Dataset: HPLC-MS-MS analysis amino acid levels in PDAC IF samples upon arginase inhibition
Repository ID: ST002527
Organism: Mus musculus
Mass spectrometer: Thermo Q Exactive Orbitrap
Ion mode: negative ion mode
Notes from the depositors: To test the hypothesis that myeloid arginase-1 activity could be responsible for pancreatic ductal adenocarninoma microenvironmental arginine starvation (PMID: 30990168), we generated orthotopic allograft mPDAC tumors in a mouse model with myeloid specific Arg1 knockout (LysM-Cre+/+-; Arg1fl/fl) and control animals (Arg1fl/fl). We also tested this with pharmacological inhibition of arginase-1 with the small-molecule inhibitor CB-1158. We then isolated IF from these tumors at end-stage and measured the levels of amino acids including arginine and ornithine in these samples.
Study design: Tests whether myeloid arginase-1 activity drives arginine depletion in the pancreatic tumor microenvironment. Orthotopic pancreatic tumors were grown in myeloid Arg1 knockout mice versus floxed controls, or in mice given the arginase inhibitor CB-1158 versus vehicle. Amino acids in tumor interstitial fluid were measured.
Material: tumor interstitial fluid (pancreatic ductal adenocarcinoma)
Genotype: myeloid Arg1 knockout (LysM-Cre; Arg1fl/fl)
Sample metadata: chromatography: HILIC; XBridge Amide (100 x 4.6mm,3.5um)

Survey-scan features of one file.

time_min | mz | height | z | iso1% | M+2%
8.53 | 353.0600 | 2.8e4 | - | - | -
8.55 | 298.1143 | 4.2e5 | - | - | -
8.55 | 212.0652 | 3.8e5 | - | - | -
8.55 | 142.9986 | 3.4e5 | - | - | -
8.55 | 303.1250 | 2.6e5 | - | - | -
8.55 | 166.0389 | 2.0e5 | - | - | -
8.55 | 291.1674 | 1.7e5 | - | - | -
8.55 | 188.0205 | 1.5e5 | - | - | -
8.55 | 131.0593 | 1.4e5 | - | - | -
8.55 | 91.0442 | 1.3e5 | - | - | -
8.55 | 283.1134 | 1.1e5 | - | - | -
8.55 | 203.9947 | 8.9e4 | - | - | -
8.55 | 155.0462 | 7.5e4 | - | - | -
8.55 | 175.0723 | 6.1e4 | - | - | -
8.55 | 138.9705 | 6.0e4 | - | - | -
8.55 | 166.9838 | 5.8e4 | - | - | -
8.55 | 130.9573 | 5.6e4 | - | - | -
8.55 | 92.0445 | 5.5e4 | - | - | -
8.55 | 138.9876 | 5.3e4 | - | - | -
8.55 | 112.9881 | 4.4e4 | - | - | -
8.55 | 185.0934 | 4.0e4 | - | - | -
8.55 | 243.0623 | 3.8e4 | - | - | -
8.58 | 261.1315 | 2.0e5 | - | - | -
8.58 | 310.0781 | 9.8e4 | - | - | -
8.58 | 256.0855 | 9.5e4 | - | - | -
8.58 | 174.0506 | 8.7e4 | - | - | -
8.58 | 253.0499 | 8.0e4 | - | - | -
8.58 | 287.0764 | 6.2e4 | - | - | -
8.58 | 88.0308 | 5.9e4 | - | - | -
8.58 | 88.0456 | 5.9e4 | - | - | -
8.58 | 87.8684 | 4.3e4 | - | - | -
8.58 | 192.1039 | 3.6e4 | - | - | -
8.58 | 120.0167 | 3.2e4 | - | - | -
8.58 | 390.2944 | 3.0e4 | - | - | -
8.58 | 130.9987 | 3.0e4 | - | - | -
8.60 | 88.0435 | 3.4e5 | - | - | -
8.60 | 89.0471 | 3.2e5 | - | - | -
8.60 | 72.0091 | 3.0e5 | - | - | -
8.60 | 177.0405 | 2.0e5 | - | - | -
8.60 | 88.0628 | 1.8e5 | - | - | -
8.60 | 88.0447 | 1.5e5 | - | - | -
8.60 | 75.0129 | 1.5e5 | - | - | -
8.60 | 119.0480 | 8.8e4 | - | - | -
8.60 | 88.0192 | 8.6e4 | - | - | -
8.60 | 94.9806 | 8.2e4 | - | - | -
8.60 | 160.0250 | 7.3e4 | - | - | -
8.60 | 168.0359 | 6.6e4 | - | - | -
8.60 | 271.1022 | 6.4e4 | - | - | -
8.60 | 169.8773 | 6.3e4 | - | - | -
8.60 | 88.0340 | 5.1e4 | - | - | -
8.60 | 148.0616 | 3.6e4 | - | - | -
8.63 | 122.0581 | 5.6e5 | - | - | -
8.63 | 88.0379 | 3.1e5 | - | - | -
8.63 | 306.0764 | 2.4e5 | - | - | -
8.63 | 345.1435 | 2.3e5 | - | - | -
8.63 | 89.0344 | 1.7e5 | - | - | -
8.63 | 200.0539 | 1.5e5 | - | - | -
8.63 | 122.0644 | 1.3e5 | - | - | -
8.63 | 89.0371 | 1.3e5 | - | - | -
8.63 | 131.0462 | 1.1e5 | - | - | -
8.63 | 216.0279 | 1.0e5 | - | - | -
8.63 | 321.0497 | 9.4e4 | - | - | -
8.63 | 122.0248 | 8.8e4 | - | - | -
8.63 | 88.0502 | 7.1e4 | - | - | -
8.63 | 349.1504 | 5.6e4 | - | - | -
8.65 | 398.1203 | 1.6e5 | - | - | -
8.65 | 132.9952 | 1.5e5 | - | - | -
8.65 | 414.0940 | 1.5e5 | - | - | -
8.65 | 205.0644 | 1.1e5 | - | - | -
8.65 | 229.0830 | 6.3e4 | - | - | -
8.65 | 221.0383 | 6.3e4 | - | - | -
8.65 | 135.0210 | 6.1e4 | - | - | -
8.65 | 168.0430 | 4.9e4 | - | - | -
8.65 | 269.2121 | 4.6e4 | - | - | -
8.65 | 189.0880 | 4.4e4 | - | - | -
8.65 | 152.9957 | 4.3e4 | - | - | -
8.65 | 241.0844 | 4.2e4 | - | - | -
8.65 | 118.0361 | 3.2e4 | - | - | -
8.65 | 231.0982 | 2.8e4 | - | - | -
8.67 | 375.1541 | 5.6e5 | 1 | 13 | -
8.67 | 346.1274 | 3.6e5 | 1 | 10 | -
8.67 | 380.1646 | 3.5e5 | - | - | -
8.67 | 89.0479 | 3.1e5 | - | - | -
8.67 | 164.0387 | 2.3e5 | - | - | -
8.67 | 123.0652 | 1.2e5 | - | - | -
8.67 | 132.8549 | 8.0e4 | - | - | -
8.67 | 282.2519 | 7.8e4 | - | - | -
8.67 | 124.0663 | 2.7e4 | - | - | -
8.70 | 324.0937 | 7.5e5 | 1 | 18 | -
8.70 | 170.0525 | 4.3e5 | - | - | -
8.70 | 133.0570 | 3.5e5 | - | - | -
8.70 | 409.1629 | 2.8e5 | - | - | -
8.70 | 89.0151 | 1.7e5 | - | - | -
8.70 | 133.0257 | 1.6e5 | - | - | -
8.70 | 132.8524 | 1.5e5 | - | - | -
8.70 | 133.0038 | 1.5e5 | - | - | -
8.70 | 118.0542 | 1.4e5 | - | - | -
8.70 | 146.0554 | 1.2e5 | - | - | -
8.70 | 146.2308 | 1.2e5 | - | - | -
8.70 | 115.0000 | 8.2e4 | - | - | -
